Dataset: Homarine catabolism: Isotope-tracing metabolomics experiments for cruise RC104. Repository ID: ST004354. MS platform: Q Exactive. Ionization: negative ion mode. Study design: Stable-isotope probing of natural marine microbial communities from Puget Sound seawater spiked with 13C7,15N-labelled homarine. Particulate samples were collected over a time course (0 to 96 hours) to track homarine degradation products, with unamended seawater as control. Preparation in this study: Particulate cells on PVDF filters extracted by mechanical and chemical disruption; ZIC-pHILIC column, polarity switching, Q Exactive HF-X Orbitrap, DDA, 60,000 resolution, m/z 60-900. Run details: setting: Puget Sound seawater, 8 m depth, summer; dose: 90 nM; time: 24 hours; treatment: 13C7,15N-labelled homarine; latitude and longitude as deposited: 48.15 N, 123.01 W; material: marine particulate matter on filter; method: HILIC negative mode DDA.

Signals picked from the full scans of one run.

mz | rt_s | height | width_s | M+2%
211.066 | 268 | 1.5e4 | 32 | -
100.003 | 268 | 1.2e4 | 15 | -
159.067 | 269 | 2.4e4 | 34 | -
212.025 | 269 | 1.5e4 | 37 | -
123.019 | 269 | 1.3e4 | 37 | -
121.039 | 269 | 1.1e4 | 31 | -
98.948 | 273 | 8.1e4 | 83 | -
114.933 | 273 | 1.6e4 | 47 | -
134.864 | 273 | 1.3e4 | 22 | -
235.953 | 273 | 1.2e4 | 22 | -
95.984 | 274 | 1.6e4 | 14 | -
85.998 | 274 | 1.2e4 | 62 | -
160.953 | 277 | 1.8e4 | 46 | -
157.011 | 277 | 1.2e4 | 22 | -
120.055 | 278 | 6.9e4 | 18 | -
157.051 | 278 | 2.3e4 | 15 | -
131.035 | 278 | 2.3e4 | 9 | -
156.056 | 278 | 1.5e4 | 14 | -
118.941 | 278 | 1.4e4 | 27 | -
62.993 | 278 | 1.1e4 | 9 | -
163.062 | 279 | 3.0e4 | 18 | -
135.055 | 279 | 1.1e4 | 10 | -
93.008 | 281 | 1.9e4 | 27 | -
212.026 | 281 | 1.7e4 | 34 | -
76.987 | 281 | 1.2e4 | 12 | -
194.939 | 282 | 1.4e4 | 13 | -
297.153 | 282 | 1.2e4 | 36 | -
277.144 | 282 | 1.2e4 | 27 | -
265.157 | 283 | 1.7e4 | 56 | -
105.044 | 285 | 5.6e4 | 6 | -
147.066 | 285 | 3.4e4 | 12 | -
131.035 | 285 | 3.0e4 | 7 | -
119.060 | 285 | 1.7e4 | 22 | -
145.051 | 286 | 6.5e4 | 6 | -
211.279 | 286 | 5.1e4 | 22 | -
95.984 | 286 | 1.8e4 | 18 | -
117.054 | 286 | 1.6e4 | 39 | -
211.786 | 286 | 1.5e4 | 14 | -
94.973 | 286 | 1.4e4 | 21 | -
182.930 | 286 | 1.4e4 | 12 | -
74.023 | 286 | 1.1e4 | 13 | -
97.039 | 287 | 3.0e4 | 6 | -
160.014 | 287 | 1.7e4 | 17 | -
129.018 | 290 | 5.4e4 | 35 | -
211.911 | 291 | 4.9e4 | 10 | -
212.236 | 291 | 3.8e4 | 9 | -
215.837 | 291 | 1.7e4 | 54 | -
212.238 | 291 | 1.3e4 | 9 | -
145.051 | 292 | 2.4e4 | 5 | -
212.362 | 292 | 1.2e4 | 8 | -
61.017 | 293 | 4.7e4 | 7 | -
266.089 | 293 | 1.3e4 | 24 | -
313.909 | 293 | 1.1e4 | 24 | -
131.035 | 295 | 3.0e4 | 5 | -
171.067 | 295 | 2.4e4 | 9 | -
212.123 | 295 | 1.6e4 | 41 | -
101.023 | 295 | 1.5e4 | 14 | -
252.930 | 296 | 2.4e4 | 41 | -
329.085 | 296 | 1.9e4 | 33 | -
316.921 | 296 | 1.4e4 | 14 | -
243.899 | 297 | 1.8e4 | 12 | -
175.062 | 297 | 1.2e4 | 7 | -
61.008 | 297 | 1.2e4 | 31 | -
167.952 | 299 | 2.0e4 | 40 | -
231.943 | 299 | 1.8e4 | 24 | -
241.217 | 299 | 1.6e4 | 9 | -
73.028 | 300 | 5.2e4 | 77 | -
108.019 | 300 | 1.7e4 | 17 | -
156.995 | 300 | 1.2e4 | 35 | -
148.969 | 300 | 1.1e4 | 21 | -
207.944 | 303 | 3.6e4 | 53 | -
62.984 | 303 | 3.1e4 | 39 | -
136.040 | 303 | 2.4e4 | 20 | -
401.898 | 303 | 1.4e4 | 10 | -
292.923 | 304 | 1.6e4 | 44 | -
107.043 | 306 | 5.0e4 | 10 | -
131.035 | 306 | 3.1e4 | 12 | -
157.051 | 306 | 2.9e4 | 21 | -
137.043 | 306 | 2.5e4 | 17 | -
147.066 | 306 | 2.2e4 | 15 | -
137.050 | 306 | 2.0e4 | 27 | -
273.917 | 307 | 2.0e4 | 66 | -
186.958 | 307 | 2.0e4 | 37 | -
61.025 | 307 | 1.9e4 | 29 | -
197.042 | 308 | 4.2e4 | 28 | -
61.115 | 308 | 2.2e4 | 16 | -
61.001 | 309 | 7.8e4 | 6 | -
207.066 | 309 | 6.2e4 | 53 | -
101.980 | 309 | 3.8e4 | 47 | -
138.047 | 309 | 2.3e4 | 25 | -
74.989 | 309 | 1.6e4 | 28 | -
139.050 | 309 | 1.6e4 | 24 | -
294.179 | 309 | 1.4e4 | 9 | -
94.997 | 309 | 1.3e4 | 8 | -
251.031 | 309 | 1.2e4 | 24 | -
63.991 | 311 | 6.8e4 | 45 | -
145.051 | 311 | 6.3e4 | 16 | -
117.054 | 311 | 1.4e4 | 9 | -
162.066 | 311 | 1.4e4 | 14 | -
177.077 | 311 | 1.4e4 | 24 | -
157.086 | 311 | 1.3e4 | 13 | -
107.043 | 312 | 4.6e4 | 12 | -
61.998 | 312 | 2.5e4 | 9 | -
186.078 | 312 | 1.7e4 | 23 | -
244.130 | 312 | 1.3e4 | 9 | -
135.043 | 313 | 5.2e4 | 28 | -
313.909 | 313 | 1.7e4 | 12 | -
156.942 | 313 | 1.1e4 | 18 | -
212.133 | 316 | 3.1e4 | 32 | -
163.075 | 316 | 1.3e4 | 48 | -
61.005 | 316 | 1.3e4 | 37 | -
211.066 | 316 | 1.1e4 | 10 | -
105.044 | 317 | 5.3e4 | 12 | -
133.051 | 317 | 3.7e4 | 11 | -
121.051 | 317 | 3.3e4 | 13 | -
131.035 | 317 | 3.1e4 | 5 | -
171.067 | 317 | 2.9e4 | 29 | -
159.067 | 317 | 2.7e4 | 24 | -
147.066 | 317 | 2.6e4 | 13 | -
144.056 | 317 | 1.6e4 | 29 | -
108.055 | 317 | 1.6e4 | 28 | -
94.985 | 317 | 1.3e4 | 28 | -
62.999 | 317 | 1.3e4 | 17 | -
143.070 | 319 | 1.5e4 | 38 | -
107.933 | 320 | 1.4e4 | 24 | -
211.279 | 321 | 4.6e4 | 24 | -
93.016 | 321 | 2.6e4 | 21 | -
251.031 | 321 | 1.3e4 | 17 | -
211.882 | 321 | 1.2e4 | 20 | -
94.973 | 321 | 1.2e4 | 23 | -
138.940 | 321 | 1.2e4 | 47 | -
156.995 | 323 | 1.7e4 | 15 | -
171.102 | 323 | 1.5e4 | 37 | -
96.934 | 323 | 1.3e4 | 29 | -
157.011 | 323 | 1.2e4 | 21 | -
133.051 | 325 | 2.7e4 | 12 | -
235.953 | 325 | 2.2e4 | 66 | -
163.061 | 325 | 2.1e4 | 44 | -
95.984 | 325 | 1.2e4 | 20 | -
189.077 | 325 | 1.1e4 | 9 | -
250.036 | 325 | 1.1e4 | 18 | -
162.066 | 327 | 1.5e4 | 9 | -
244.130 | 327 | 1.5e4 | 14 | -
94.912 | 327 | 1.4e4 | 12 | -
273.076 | 332 | 1.3e4 | 13 | -
132.019 | 332 | 1.2e4 | 85 | -
175.062 | 332 | 1.1e4 | 11 | -
61.002 | 337 | 1.6e4 | 11 | -
211.279 | 339 | 5.3e4 | 15 | -
212.019 | 339 | 3.3e4 | 17 | -
133.944 | 339 | 1.3e4 | 17 | -
117.054 | 340 | 2.4e4 | 19 | -
98.965 | 341 | 2.6e4 | 15 | -
61.036 | 341 | 2.4e4 | 11 | -
108.055 | 341 | 1.4e4 | 7 | -
212.037 | 341 | 1.2e4 | 12 | -
61.115 | 343 | 2.5e4 | 11 | -
156.995 | 343 | 1.3e4 | 17 | -
141.000 | 344 | 9.1e4 | 66 | -
148.051 | 344 | 3.2e4 | 15 | -
212.025 | 344 | 2.1e4 | 48 | -
74.023 | 344 | 1.6e4 | 19 | -
135.035 | 344 | 1.3e4 | 77 | -
61.017 | 345 | 9.0e4 | 14 | -
145.051 | 345 | 4.7e4 | 7 | -
107.043 | 345 | 3.3e4 | 7 | -
133.051 | 345 | 2.3e4 | 9 | -
61.004 | 345 | 1.6e4 | 23 | -
211.786 | 345 | 1.4e4 | 58 | -
61.036 | 347 | 4.0e4 | 12 | -
212.123 | 348 | 2.0e4 | 35 | -
355.187 | 348 | 1.9e4 | 45 | -
138.940 | 348 | 1.2e4 | 21 | -
211.066 | 349 | 1.3e4 | 13 | -
96.976 | 352 | 8.9e4 | 106 | -
152.038 | 352 | 3.9e4 | 17 | -
131.070 | 352 | 1.1e4 | 33 | -
61.115 | 355 | 8.8e4 | 28 | -
94.029 | 355 | 1.3e4 | 11 | -
96.934 | 355 | 1.2e4 | 27 | -
133.051 | 356 | 2.0e4 | 12 | -
115.006 | 356 | 1.5e4 | 19 | -
93.972 | 356 | 1.2e4 | 20 | -
172.006 | 357 | 3.8e4 | 8 | -
281.248 | 357 | 2.0e4 | 150 | -
156.995 | 357 | 1.7e4 | 24 | -
77.968 | 357 | 1.5e4 | 23 | -
294.179 | 357 | 1.5e4 | 21 | -
112.984 | 357 | 1.3e4 | 88 | -
108.055 | 357 | 1.2e4 | 8 | -
90.008 | 357 | 1.1e4 | 12 | -
61.017 | 359 | 8.7e4 | 8 | -
211.912 | 360 | 5.5e4 | 6 | -
290.017 | 360 | 2.0e4 | 35 | -
238.127 | 361 | 2.2e4 | 63 | -
134.972 | 361 | 1.6e4 | 33 | -
179.957 | 361 | 1.3e4 | 22 | -
91.039 | 363 | 7.3e4 | 28 | -
143.063 | 364 | 4.4e4 | 26 | -
96.975 | 364 | 3.2e4 | 21 | -
79.956 | 364 | 2.1e4 | 31 | -
160.014 | 364 | 1.7e4 | 23 | -
117.077 | 364 | 1.5e4 | 21 | -
172.006 | 367 | 5.2e4 | 20 | -
142.053 | 367 | 2.0e4 | 24 | -
117.091 | 367 | 1.1e4 | 68 | -
211.278 | 368 | 4.6e4 | 13 | -
211.912 | 369 | 5.2e4 | 8 | -
142.059 | 369 | 1.7e4 | 16 | -
184.007 | 369 | 1.4e4 | 16 | -
95.983 | 370 | 1.4e4 | 33 | -
147.019 | 370 | 1.3e4 | 9 | -
74.023 | 370 | 1.2e4 | 16 | -
61.001 | 372 | 8.9e4 | 13 | -
224.045 | 372 | 2.7e4 | 38 | -
99.066 | 372 | 2.4e4 | 14 | -
61.025 | 372 | 2.1e4 | 71 | -
61.006 | 372 | 1.3e4 | 46 | -
92.024 | 373 | 6.1e4 | 22 | -
145.051 | 373 | 5.3e4 | 14 | -
65.013 | 373 | 4.5e4 | 7 | -
136.050 | 373 | 4.3e4 | 14 | -
131.035 | 373 | 2.6e4 | 16 | -
122.035 | 373 | 2.5e4 | 10 | -
96.008 | 373 | 2.4e4 | 33 | -
121.039 | 373 | 1.4e4 | 10 | -
212.018 | 374 | 3.7e4 | 38 | -
61.014 | 374 | 2.2e4 | 30 | -
112.022 | 374 | 1.6e4 | 29 | -
277.144 | 374 | 1.3e4 | 9 | -
281.997 | 374 | 1.2e4 | 29 | -
141.000 | 376 | 6.7e4 | 9 | -
96.910 | 376 | 1.1e4 | 28 | -
114.029 | 377 | 1.7e4 | 23 | -
61.036 | 378 | 3.8e4 | 30 | -
172.121 | 378 | 2.2e4 | 29 | -
61.002 | 378 | 1.8e4 | 59 | -
306.058 | 380 | 5.8e4 | 32 | -
159.029 | 380 | 2.8e4 | 14 | -
165.074 | 380 | 2.0e4 | 17 | -
171.102 | 380 | 1.6e4 | 46 | -
112.016 | 380 | 1.4e4 | 27 | -
115.026 | 381 | 2.0e4 | 23 | -
61.005 | 381 | 1.6e4 | 32 | -
90.026 | 382 | 1.8e4 | 25 | -
157.011 | 382 | 1.4e4 | 17 | -
115.006 | 382 | 1.2e4 | 16 | -
147.019 | 382 | 1.1e4 | 5 | -
243.062 | 384 | 9.0e4 | 28 | -
211.279 | 384 | 5.3e4 | 13 | -
212.874 | 384 | 5.3e4 | 26 | -
251.078 | 384 | 1.8e4 | 29 | -
265.044 | 384 | 1.5e4 | 29 | -
80.010 | 385 | 7.6e4 | 120 | -
125.899 | 385 | 2.6e4 | 119 | -
133.051 | 387 | 2.7e4 | 8 | -
113.034 | 387 | 1.7e4 | 13 | -
120.055 | 389 | 4.9e4 | 7 | -
145.051 | 389 | 4.8e4 | 7 | -
107.043 | 389 | 4.1e4 | 5 | -
130.040 | 389 | 3.6e4 | 7 | -
87.007 | 389 | 1.3e4 | 21 | -
123.019 | 390 | 1.2e4 | 12 | -
141.000 | 391 | 7.4e4 | 16 | -
206.046 | 393 | 3.3e4 | 74 | -
140.985 | 394 | 2.5e4 | 21 | -
94.912 | 396 | 1.2e4 | 26 | -
152.045 | 396 | 1.2e4 | 15 | -
96.910 | 397 | 1.1e4 | 76 | -
145.051 | 398 | 7.5e4 | 9 | -
120.055 | 398 | 6.8e4 | 9 | -
82.028 | 398 | 6.0e4 | 27 | -
110.035 | 398 | 5.8e4 | 5 | -
123.055 | 398 | 5.6e4 | 10 | -
65.013 | 398 | 5.6e4 | 9 | -
136.050 | 398 | 5.5e4 | 9 | -
134.035 | 398 | 5.2e4 | 9 | -
111.055 | 398 | 5.1e4 | 6 | -
124.050 | 398 | 4.4e4 | 6 | -
95.024 | 398 | 4.4e4 | 9 | -
131.035 | 398 | 4.1e4 | 5 | -
133.051 | 398 | 3.9e4 | 12 | -
107.024 | 398 | 3.9e4 | 13 | -
121.051 | 398 | 3.6e4 | 9 | -
148.050 | 398 | 3.5e4 | 11 | -
171.066 | 398 | 3.5e4 | 9 | -
118.040 | 398 | 3.5e4 | 8 | -
122.035 | 398 | 3.1e4 | 18 | -
147.066 | 398 | 3.0e4 | 9 | -
96.055 | 398 | 2.9e4 | 9 | -
134.071 | 398 | 2.9e4 | 6 | -
108.055 | 398 | 2.9e4 | 18 | -
157.051 | 398 | 2.9e4 | 16 | -
138.066 | 398 | 2.8e4 | 12 | -
114.018 | 398 | 2.7e4 | 9 | -
163.061 | 398 | 2.7e4 | 11 | -
97.039 | 398 | 2.7e4 | 16 | -
93.008 | 398 | 2.6e4 | 9 | -
76.987 | 398 | 2.5e4 | 9 | -
186.078 | 398 | 2.5e4 | 17 | -
159.066 | 398 | 2.4e4 | 12 | -
65.997 | 398 | 2.4e4 | 29 | -
146.071 | 398 | 2.3e4 | 6 | -
108.019 | 398 | 2.0e4 | 5 | -
177.077 | 398 | 1.9e4 | 6 | -
198.078 | 398 | 1.4e4 | 13 | -
94.028 | 398 | 1.2e4 | 20 | -
112.039 | 398 | 1.2e4 | 43 | -
162.066 | 399 | 1.7e4 | 20 | -
184.006 | 399 | 1.3e4 | 26 | -
212.124 | 399 | 1.1e4 | 10 | -
212.874 | 401 | 4.8e4 | 14 | -
215.082 | 401 | 1.8e4 | 40 | -
188.938 | 402 | 8.3e4 | 70 | -
212.131 | 402 | 3.6e4 | 21 | -
212.019 | 403 | 2.3e4 | 15 | -
244.905 | 403 | 2.0e4 | 34 | -
95.984 | 403 | 1.2e4 | 29 | -
141.000 | 405 | 7.9e4 | 12 | -
204.912 | 405 | 2.9e4 | 73 | -
297.153 | 405 | 1.2e4 | 27 | -
152.001 | 406 | 4.4e4 | 26 | -
167.931 | 406 | 1.5e4 | 34 | -
194.905 | 406 | 1.5e4 | 61 | -
157.011 | 406 | 1.3e4 | 35 | -
194.939 | 406 | 1.2e4 | 30 | -
117.927 | 407 | 1.5e4 | 83 | -
143.070 | 407 | 1.2e4 | 41 | -
147.067 | 409 | 1.8e4 | 8 | -
157.086 | 409 | 1.3e4 | 42 | -
78.966 | 409 | 1.2e4 | 15 | -
123.645 | 409 | 1.1e4 | 61 | -
140.964 | 410 | 2.7e4 | 29 | -
212.025 | 410 | 1.8e4 | 46 | -
113.034 | 410 | 1.1e4 | 25 | -
199.037 | 411 | 7.0e4 | 29 | -
61.015 | 411 | 2.0e4 | 13 | -
61.036 | 413 | 3.3e4 | 18 | -
294.903 | 413 | 2.5e4 | 49 | -
211.066 | 414 | 1.3e4 | 32 | -
145.051 | 415 | 3.9e4 | 12 | -
138.940 | 415 | 1.3e4 | 52 | -
170.081 | 416 | 1.3e4 | 34 | -
133.944 | 416 | 1.1e4 | 18 | -
211.911 | 418 | 5.0e4 | 5 | -
212.236 | 418 | 3.3e4 | 5 | -
215.993 | 418 | 2.3e4 | 29 | -
177.077 | 418 | 1.2e4 | 10 | -
141.000 | 419 | 7.4e4 | 24 | -
199.009 | 419 | 4.8e4 | 29 | -
94.992 | 419 | 1.5e4 | 33 | -
197.005 | 419 | 1.4e4 | 22 | -
160.014 | 419 | 1.2e4 | 51 | -
157.015 | 420 | 7.7e4 | 20 | -
228.931 | 420 | 6.1e4 | 71 | -
400.867 | 423 | 1.6e4 | 28 | -
61.025 | 423 | 1.5e4 | 27 | -
142.962 | 423 | 1.3e4 | 9 | -
212.025 | 424 | 1.6e4 | 54 | -
334.896 | 426 | 1.5e4 | 52 | -
61.004 | 426 | 1.3e4 | 33 | -
226.083 | 427 | 1.5e4 | 24 | -
108.019 | 427 | 1.4e4 | 32 | -
177.077 | 427 | 1.2e4 | 7 | -
107.043 | 428 | 4.2e4 | 5 | -
130.040 | 428 | 3.1e4 | 14 | -
186.078 | 428 | 1.7e4 | 32 | -
230.114 | 428 | 1.5e4 | 15 | -
121.028 | 430 | 2.9e4 | 49 | -
101.023 | 430 | 2.0e4 | 47 | -
212.124 | 430 | 1.4e4 | 12 | -
61.017 | 431 | 8.6e4 | 5 | -
312.011 | 431 | 1.3e4 | 23 | -
115.006 | 431 | 1.3e4 | 48 | -
92.024 | 432 | 8.4e4 | 5 | -
132.055 | 432 | 8.2e4 | 11 | -
145.051 | 432 | 6.1e4 | 7 | -
120.055 | 432 | 5.7e4 | 7 | -
105.044 | 432 | 4.8e4 | 12 | -
133.051 | 432 | 4.2e4 | 12 | -
65.013 | 432 | 3.8e4 | 5 | -
157.051 | 432 | 3.1e4 | 13 | -
95.024 | 432 | 2.9e4 | 7 | -
131.035 | 432 | 2.7e4 | 39 | -
163.061 | 432 | 2.3e4 | 12 | -
171.066 | 432 | 2.3e4 | 15 | -
93.008 | 432 | 1.9e4 | 22 | -
173.082 | 432 | 1.8e4 | 6 | -
96.055 | 432 | 1.7e4 | 17 | -
94.912 | 432 | 1.6e4 | 8 | -
121.039 | 432 | 1.5e4 | 21 | -
146.071 | 432 | 1.2e4 | 8 | -
61.017 | 433 | 5.4e4 | 5 | -
121.051 | 433 | 2.9e4 | 7 | -
113.034 | 433 | 1.7e4 | 7 | -
272.018 | 433 | 1.6e4 | 28 | -
95.984 | 433 | 1.2e4 | 5 | -
103.919 | 436 | 1.4e4 | 62 | -
95.984 | 436 | 1.2e4 | 18 | -
61.115 | 438 | 8.9e4 | 12 | -
